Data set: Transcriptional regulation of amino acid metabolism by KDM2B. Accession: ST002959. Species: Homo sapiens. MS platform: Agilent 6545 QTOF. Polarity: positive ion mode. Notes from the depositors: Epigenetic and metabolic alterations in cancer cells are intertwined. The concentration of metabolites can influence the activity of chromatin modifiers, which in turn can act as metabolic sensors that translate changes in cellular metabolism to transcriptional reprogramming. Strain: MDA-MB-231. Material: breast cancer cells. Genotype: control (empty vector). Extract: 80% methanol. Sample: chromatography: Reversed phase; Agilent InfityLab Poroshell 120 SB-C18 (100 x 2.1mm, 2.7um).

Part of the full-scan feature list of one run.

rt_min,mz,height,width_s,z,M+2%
1.34,277.089,3.3e5,5,-,-
1.34,181.044,3.0e5,3,-,-
1.34,668.026,2.8e5,7,-,-
1.34,228.021,2.6e5,3,-,-
1.34,280.970,2.6e5,3,-,-
1.34,342.971,2.5e5,4,-,-
1.34,260.053,2.5e5,4,-,-
1.34,98.060,2.5e5,10,-,-
1.34,320.989,2.3e5,3,-,-
1.34,733.987,1.8e5,3,-,-
1.35,608.087,1.2e6,11,-,-
1.35,161.092,7.1e5,4,-,-
1.35,186.076,2.4e5,6,-,-
1.35,663.043,2.1e5,4,-,-
1.35,214.969,2.1e5,7,-,-
1.35,427.094,2.1e5,5,-,-
1.35,106.951,1.9e5,5,-,-
1.35,505.973,1.9e5,9,-,-
1.36,158.964,1.0e6,3,-,-
1.36,595.930,8.4e5,4,-,-
1.36,330.139,7.6e5,5,-,-
1.36,671.924,6.8e5,3,-,-
1.36,226.951,5.8e5,5,-,-
1.36,150.112,5.7e5,3,-,-
1.36,649.942,5.1e5,5,-,-
1.36,209.059,4.8e5,5,-,-
1.36,693.908,4.0e5,3,-,-
1.36,715.888,3.1e5,3,-,-
1.36,653.888,3.0e5,3,-,-
1.36,122.974,2.8e5,5,-,-
1.36,568.185,2.4e5,7,-,-
1.36,602.011,2.4e5,4,-,-
1.36,613.002,2.3e5,3,-,-
1.36,172.003,2.3e5,4,-,-
1.36,274.881,2.1e5,3,-,-
1.36,351.068,2.0e5,4,-,-
1.36,178.071,2.0e5,7,-,-
1.36,567.941,1.9e5,3,-,-
1.36,605.885,1.7e5,3,-,-
1.37,561.921,3.5e5,8,-,-
1.37,583.905,3.4e5,6,-,-
1.37,343.106,2.4e5,5,-,-
1.37,299.116,2.0e5,2,-,-
1.39,246.090,1.0e6,3,-,-
1.39,144.048,9.7e5,5,-,-
1.39,406.131,5.0e5,5,-,-
1.39,189.073,2.9e5,5,-,-
1.39,235.169,2.2e5,3,-,-
1.40,296.046,1.2e6,4,1,33
1.40,493.981,1.2e6,3,1,-
1.40,154.097,8.1e5,4,-,-
1.40,263.087,6.9e5,5,-,-
1.40,255.097,5.0e5,5,-,-
1.40,368.022,3.9e5,3,-,-
1.40,190.118,2.5e5,3,-,-
1.40,978.996,1.7e5,3,-,-
1.41,238.037,9.6e5,4,-,-
1.41,855.066,9.0e5,3,1,-
1.41,231.097,8.3e5,3,-,-
1.41,222.997,8.2e5,3,-,-
1.41,877.048,7.7e5,3,-,-
1.41,569.978,6.1e5,4,-,-
1.41,481.954,5.8e5,4,-,-
1.41,216.029,5.5e5,7,-,-
1.41,244.129,5.2e5,3,-,-
1.41,333.176,5.1e5,3,-,-
1.41,604.043,5.0e5,3,1,-
1.41,547.994,5.0e5,4,1,-
1.41,549.970,4.9e5,3,-,-
1.41,172.120,4.9e5,3,2,-
1.41,314.084,4.2e5,3,-,-
1.41,594.993,4.2e5,3,-,-
1.41,216.632,4.1e5,3,-,-
1.41,899.028,3.9e5,3,-,-
1.41,957.012,3.5e5,3,-,-
1.41,363.187,3.4e5,3,-,-
1.41,599.949,3.3e5,3,-,-
1.41,935.030,3.0e5,3,-,-
1.41,274.187,2.3e5,3,-,-
1.41,893.045,1.9e5,3,-,-
1.41,244.979,1.9e5,3,-,-
1.41,442.155,1.8e5,3,-,-
1.41,473.118,1.8e5,3,-,-
1.41,566.998,1.8e5,3,-,-
1.41,286.105,1.8e5,3,-,-
1.42,219.097,1.0e6,4,-,-
1.42,215.046,7.1e5,3,-,-
1.42,249.108,6.8e5,5,-,-
1.42,526.953,5.1e5,4,1,-
1.42,523.997,4.9e5,8,-,-
1.42,565.966,4.8e5,4,-,-
1.42,343.233,4.7e5,4,-,-
1.42,545.979,3.9e5,5,-,-
1.42,372.544,3.9e5,3,-,-
1.42,210.043,3.8e5,3,-,-
1.42,623.946,3.6e5,8,-,-
1.42,357.249,3.4e5,5,1,-
1.42,593.961,3.2e5,4,-,-
1.42,217.118,2.7e5,3,-,-
1.42,176.091,2.5e5,4,-,-
1.42,503.938,2.4e5,4,-,-
1.42,592.941,2.3e5,10,-,-
1.42,232.024,2.3e5,7,-,-
1.42,164.091,2.3e5,5,-,-
1.42,306.129,2.2e5,3,-,-
1.42,422.035,2.2e5,16,-,-
1.42,766.064,2.2e5,4,-,-
1.42,87.092,2.1e5,9,-,-
1.42,871.057,2.1e5,3,-,-
1.43,199.032,9.9e5,3,-,-
1.43,177.050,7.4e5,4,-,-
1.43,487.994,7.0e5,4,1,-
1.43,744.081,6.6e5,4,1,-
1.43,242.006,6.3e5,3,-,-
1.43,628.004,3.9e5,2,-,-
1.43,250.085,3.2e5,3,-,-
1.43,272.171,3.0e5,4,-,-
1.43,628.901,2.9e5,12,-,-
1.43,615.972,2.1e5,4,-,-
1.43,113.060,2.0e5,21,-,-
1.43,665.981,2.0e5,3,-,-
1.43,236.149,1.8e5,3,-,-
1.43,567.961,1.8e5,6,-,-
1.44,234.953,1.1e6,4,-,-
1.44,334.995,1.0e6,3,-,-
1.44,152.055,8.6e5,4,-,-
1.44,172.985,6.9e5,4,-,-
1.44,194.966,6.3e5,4,-,-
1.44,280.138,5.2e5,4,-,-
1.44,276.969,5.1e5,5,-,-
1.44,369.007,4.9e5,3,1,-
1.44,357.354,4.6e5,96,1,-
1.44,224.924,3.8e5,5,-,-
1.44,342.069,3.8e5,3,-,-
1.44,487.115,3.8e5,5,1,-
1.44,313.013,3.8e5,3,-,-
1.44,694.936,3.6e5,3,-,-
1.44,320.932,3.5e5,5,-,-
1.44,322.969,3.0e5,3,-,-
1.44,596.891,2.5e5,10,-,-
1.44,484.116,2.5e5,3,-,-
1.44,618.873,2.2e5,8,-,-
1.44,432.972,1.8e5,3,-,-
1.44,454.954,1.7e5,3,-,-
1.44,220.974,1.7e5,3,-,-
1.44,200.175,1.7e5,9,-,-
1.44,499.115,1.7e5,4,-,-
1.45,200.974,1.5e6,4,-,-
1.45,245.112,1.5e6,3,-,-
1.45,192.032,1.1e6,8,-,-
1.45,298.951,8.8e5,4,1,-
1.45,356.977,6.6e5,3,-,-
1.45,258.933,5.7e5,5,-,-
1.45,236.950,3.1e5,3,-,-
1.45,246.906,2.5e5,3,-,-
1.45,268.961,1.9e5,4,-,-
1.45,256.935,1.8e5,5,-,-
1.45,308.906,1.7e5,5,-,-
1.45,378.959,1.7e5,3,-,-
1.47,299.085,4.4e5,6,1,-
1.47,260.930,1.8e5,5,-,-
1.48,244.092,1.3e6,3,-,-
1.48,191.048,6.6e5,3,-,-
1.48,112.051,5.6e5,3,-,-
1.48,205.118,5.3e5,3,-,-
1.48,198.097,5.1e5,10,-,-
1.48,252.101,4.5e5,3,-,-
1.48,193.118,4.3e5,3,-,-
1.48,186.016,3.2e5,3,-,-
1.48,169.058,3.1e5,3,-,-
1.48,237.053,2.8e5,4,-,-
1.48,195.977,2.2e5,7,-,-
1.48,244.999,2.1e5,3,-,-
1.49,123.055,9.8e5,6,-,-
1.49,156.101,5.6e5,3,-,-
1.49,149.063,4.4e5,3,-,-
1.49,288.195,2.9e5,21,-,-
1.49,311.982,1.8e5,4,-,-
1.49,290.000,1.8e5,4,-,-
1.49,249.982,1.7e5,3,-,-
1.50,175.090,1.5e6,13,-,-
1.50,187.126,5.7e5,30,-,-
1.50,217.068,4.0e5,3,-,-
1.50,227.063,3.4e5,4,-,-
1.50,135.080,2.9e5,14,-,-
1.50,235.169,2.4e5,6,-,-
1.50,153.091,1.7e5,6,-,-
1.51,118.943,5.5e5,15,-,-
1.51,212.112,2.9e5,4,-,-
1.51,612.071,2.6e5,4,-,-
1.51,508.171,2.5e5,5,-,-
1.51,89.079,2.0e5,19,-,-
1.52,392.033,1.3e6,4,1,-
1.52,484.276,9.8e5,5,1,-
1.52,237.990,7.7e5,5,-,-
1.52,196.073,6.4e5,3,-,-
1.52,218.006,5.2e5,3,-,-
1.52,203.223,5.0e5,6,-,-
1.52,590.089,4.9e5,5,-,-
1.52,154.955,4.7e5,11,-,-
1.52,468.029,3.5e5,4,-,-
1.52,261.066,3.4e5,4,-,-
1.52,134.996,3.2e5,9,-,-
1.52,254.588,3.2e5,5,-,-
1.52,239.987,2.6e5,3,-,-
1.52,490.011,2.5e5,4,-,-
1.52,310.052,2.4e5,5,-,-
1.52,270.117,2.2e5,4,-,-
1.52,275.073,2.2e5,5,-,-
1.52,330.130,2.1e5,4,-,-
1.52,437.966,2.0e5,3,-,-
1.52,153.127,1.9e5,19,-,-
1.52,157.122,1.9e5,25,-,-
1.54,178.963,1.1e6,6,-,-
1.54,140.940,3.8e5,11,-,-
1.54,149.096,3.3e5,10,-,-
1.54,219.174,1.9e5,6,-,-
1.54,447.994,1.7e5,4,-,-
1.55,158.964,8.0e5,8,-,-
1.55,207.134,3.3e5,2,-,-
1.55,164.091,2.6e5,5,-,-
1.56,190.992,9.6e5,4,-,-
1.56,200.032,4.1e5,4,-,-
1.56,173.092,3.2e5,4,-,-
1.56,226.104,3.1e5,4,-,-
1.56,169.010,2.5e5,3,-,-
1.56,134.081,2.3e5,4,-,-
1.56,246.144,2.2e5,4,-,-
1.57,203.138,9.6e5,3,-,-
1.57,233.112,6.2e5,4,-,-
1.57,126.055,5.4e5,5,-,-
1.57,83.050,3.2e5,6,-,-
1.57,230.113,3.0e5,5,1,-
1.57,220.008,2.6e5,3,-,-
1.57,220.906,1.9e5,8,-,-
1.57,146.937,1.8e5,21,-,-
1.58,360.083,1.0e6,3,-,-
1.58,279.154,9.8e5,4,-,-
1.58,218.010,7.7e5,4,-,-
1.58,374.042,4.4e5,6,-,-
1.58,235.633,2.4e5,5,-,-
1.58,130.963,2.3e5,9,-,-
1.58,239.992,2.2e5,3,-,-
1.58,257.147,2.0e5,3,-,-
1.59,235.164,1.4e6,4,1,-
1.59,708.079,1.0e6,3,-,-
1.59,784.073,3.9e5,3,-,-
1.59,227.042,3.9e5,3,-,-
1.59,405.197,1.7e5,3,-,-
1.60,364.064,1.2e6,3,-,-
1.60,359.521,1.2e6,3,1,-
1.60,691.075,8.1e5,3,-,-
1.60,306.165,7.3e5,3,-,-
1.60,718.035,6.6e5,3,-,-
1.60,762.093,3.6e5,3,-,-
1.60,351.535,2.2e5,3,-,-
1.60,148.973,2.0e5,10,-,-
1.60,754.012,1.9e5,3,-,-
1.61,219.134,1.4e6,3,1,-
1.61,112.051,1.1e6,3,-,-
1.61,228.097,5.6e5,3,-,-
1.61,178.086,4.7e5,6,-,-
1.61,172.152,2.9e5,17,-,-
1.61,191.154,2.4e5,36,-,-
1.61,172.977,1.8e5,10,-,-
1.63,139.050,1.0e6,4,-,-
1.63,513.063,1.0e6,3,2,-
1.63,168.065,9.4e5,4,-,-
1.64,134.117,1.1e6,3,-,-
1.64,429.155,3.5e5,3,-,-
1.64,361.002,3.1e5,8,-,-
1.64,946.727,2.7e5,3,-,-
1.65,944.238,4.7e5,6,1,39
1.65,307.083,4.7e5,6,-,-
1.65,671.092,4.0e5,6,-,-
1.65,205.064,3.9e5,4,-,-
1.65,1086.789,3.8e5,4,2,-
1.65,397.164,3.7e5,7,-,-
1.65,215.081,3.3e5,4,-,-
1.65,363.012,3.0e5,8,-,-
1.65,540.160,2.9e5,5,-,-
1.65,933.249,2.8e5,5,-,-
1.65,354.095,2.6e5,8,-,-
1.65,667.098,1.9e5,5,-,-
1.66,1075.799,9.0e5,3,2,-
1.66,162.022,8.6e5,5,-,-
1.66,647.163,7.8e5,4,1,-
1.66,395.405,5.3e5,100,1,-
1.66,245.059,4.7e5,5,-,-
1.66,976.177,4.2e5,5,1,-
1.66,322.070,4.0e5,6,-,-
1.66,668.084,3.9e5,6,-,-
1.66,645.148,3.5e5,5,-,-
1.66,922.760,3.4e5,3,-,-
1.66,1100.267,3.2e5,4,-,-
1.66,583.202,2.5e5,5,-,-
1.66,304.113,1.8e5,6,-,-
1.66,111.044,1.7e5,17,-,-
1.67,274.104,3.7e5,5,-,-
1.67,321.086,3.1e5,4,-,-
1.67,173.091,2.8e5,4,-,-
1.67,444.459,2.6e5,199,-,-
1.67,631.169,2.5e5,4,-,-
1.67,356.075,2.1e5,7,-,-
1.67,389.178,2.1e5,3,-,-
1.67,167.106,1.8e5,9,-,-
1.67,255.231,1.8e5,44,-,-
1.67,279.987,1.8e5,5,-,-
1.67,181.044,1.7e5,4,-,-
1.68,247.140,4.3e5,9,-,-
1.68,867.998,3.3e5,8,-,-
1.68,508.171,2.9e5,4,-,-
1.68,933.750,2.9e5,5,-,-
1.68,254.589,2.4e5,4,-,-
1.68,233.982,2.1e5,5,-,-
1.68,125.096,1.7e5,8,-,-
1.70,198.037,1.2e6,5,-,-
1.70,134.044,1.0e6,4,-,-
1.70,158.044,9.3e5,5,-,-
1.70,263.069,6.2e5,6,-,-
1.70,222.989,5.3e5,7,-,-
1.70,526.181,4.8e5,6,1,-
1.70,113.021,3.6e5,4,-,-
1.70,653.127,2.5e5,7,-,-
1.70,188.968,2.4e5,5,-,-
1.70,327.007,2.1e5,47,-,-
1.71,262.128,1.2e6,5,-,-
1.71,408.016,1.0e6,8,-,-
1.71,251.069,8.1e5,6,-,-
1.71,412.137,7.2e5,5,-,-
1.71,250.047,6.8e5,3,-,-
1.71,208.974,4.6e5,7,-,-
1.71,379.128,4.1e5,4,-,-
1.71,393.028,3.0e5,8,-,-
1.71,234.990,2.4e5,4,-,-
1.71,650.945,2.4e5,7,-,-
1.71,537.058,2.2e5,3,-,-
1.71,452.040,2.0e5,3,-,-
1.71,380.020,1.8e5,3,-,-
1.71,87.044,1.7e5,3,-,-
1.72,81.017,1.4e6,5,-,-
1.72,221.982,8.5e5,7,-,-
1.72,101.003,5.5e5,4,-,-
1.72,80.025,4.9e5,5,-,-
1.72,397.986,4.7e5,5,-,-
1.72,264.155,3.1e5,6,-,-
1.72,459.986,3.1e5,5,-,-
1.72,383.992,2.9e5,5,-,-
1.72,399.983,2.1e5,4,-,-
1.73,241.079,1.3e6,5,1,-
1.73,368.148,9.9e5,4,1,-
1.73,231.097,4.0e5,5,-,-
1.73,157.035,3.7e5,3,-,-
1.73,131.034,3.5e5,3,-,-
1.73,283.263,3.3e5,297,-,-
1.73,207.966,2.8e5,6,-,-
1.73,257.053,2.3e5,5,-,-
1.73,325.106,2.1e5,3,-,-
1.73,302.121,2.0e5,5,-,-
1.74,511.060,2.4e5,4,-,-
1.75,194.022,3.0e5,3,-,-
1.75,212.945,2.2e5,6,-,-
1.76,249.983,6.8e5,3,-,-
1.76,188.035,5.8e5,6,-,-
1.76,365.112,5.7e5,5,-,-
1.76,444.031,2.5e5,15,-,-
1.76,155.106,2.2e5,31,-,-
1.76,239.954,1.9e5,5,-,-
1.76,110.060,1.7e5,44,-,-
1.78,508.002,7.7e5,21,1,-
1.78,180.068,6.5e5,8,-,-
1.78,382.127,2.2e5,4,-,-
1.78,375.198,2.2e5,4,-,-
1.78,229.154,2.0e5,11,-,-
1.78,342.085,1.9e5,4,-,-
1.78,396.003,1.8e5,3,-,-
1.79,236.997,6.5e5,6,-,-
1.79,509.154,4.4e5,5,1,-
1.79,233.112,2.7e5,3,-,-
1.79,255.080,2.5e5,5,2,-
1.79,111.008,2.1e5,3,-,-
1.80,129.018,1.2e6,6,-,-
1.80,405.208,1.0e6,4,1,-
1.80,189.123,8.3e5,4,-,-
1.80,147.029,7.7e5,3,-,-
1.80,247.128,7.5e5,4,1,-
1.80,139.002,6.3e5,6,-,-
1.80,155.081,3.8e5,3,-,-
1.80,282.930,3.5e5,6,-,-
1.80,366.096,3.3e5,6,1,-
1.80,157.013,3.1e5,4,-,-
1.80,407.042,3.0e5,4,-,-
1.80,278.979,3.0e5,6,-,-
1.80,198.097,2.6e5,6,-,-
1.80,438.979,2.5e5,5,1,-
1.80,225.622,1.9e5,3,-,-
1.81,98.984,1.3e6,15,-,-
1.81,292.959,1.2e6,6,1,8
1.81,160.144,4.8e5,5,-,-
1.81,291.950,3.9e5,6,-,-
